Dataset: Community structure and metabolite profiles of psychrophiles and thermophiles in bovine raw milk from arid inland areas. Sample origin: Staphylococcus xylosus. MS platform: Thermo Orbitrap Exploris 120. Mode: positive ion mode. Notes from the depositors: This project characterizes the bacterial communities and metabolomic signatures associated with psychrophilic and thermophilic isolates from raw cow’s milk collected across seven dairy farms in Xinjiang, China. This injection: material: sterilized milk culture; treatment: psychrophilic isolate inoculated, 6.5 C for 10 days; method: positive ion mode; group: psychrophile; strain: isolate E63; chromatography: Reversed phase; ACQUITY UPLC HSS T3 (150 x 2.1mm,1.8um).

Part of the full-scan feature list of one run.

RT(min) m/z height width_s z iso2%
5.13 226.2533 1.2e5 2 - -
5.13 284.2380 5.9e4 3 - -
5.13 112.5197 4.9e4 6 - -
5.13 296.2565 2.1e5 2 1 -
5.13 650.8077 9.8e4 2 - -
5.13 378.3218 9.3e4 3 - -
5.13 192.1386 5.6e4 18 - -
5.13 455.1643 4.8e4 2 - -
5.14 451.1694 2.3e5 3 1 -
5.14 301.2856 9.4e4 2 - -
5.14 267.7849 8.3e4 3 - -
5.14 272.1433 6.7e4 4 - -
5.14 240.2325 6.3e4 3 - -
5.14 296.1438 5.5e4 9 - -
5.14 263.9355 5.2e4 5 - -
5.14 330.2796 5.1e4 2 - -
5.14 299.1105 2.7e5 3 1 -
5.14 411.1768 1.7e5 3 1 -
5.14 286.9586 6.4e4 3 - -
5.14 315.4308 4.7e4 4 - -
5.15 200.1072 9.0e4 3 - -
5.15 284.9614 7.7e4 2 - -
5.15 334.2957 3.9e5 2 1 -
5.15 195.0655 3.0e5 4 - -
5.15 110.5220 2.5e5 47 - -
5.15 189.0549 1.3e5 2 - -
5.15 337.1989 9.2e4 3 - -
5.15 218.0966 6.6e4 3 - -
5.15 290.5912 6.2e4 4 - -
5.15 316.1380 5.6e4 2 - -
5.15 248.1626 4.3e4 4 - -
5.16 109.0225 2.0e5 58 - -
5.16 330.2498 7.4e4 8 - -
5.16 545.3708 5.7e4 2 - -
5.16 222.1280 4.5e4 5 - -
5.16 451.3302 6.6e4 2 - -
5.16 394.0368 5.5e4 6 - -
5.16 280.2065 4.6e4 9 - -
5.17 133.0285 6.3e4 3 - -
5.17 263.6844 6.1e4 2 - -
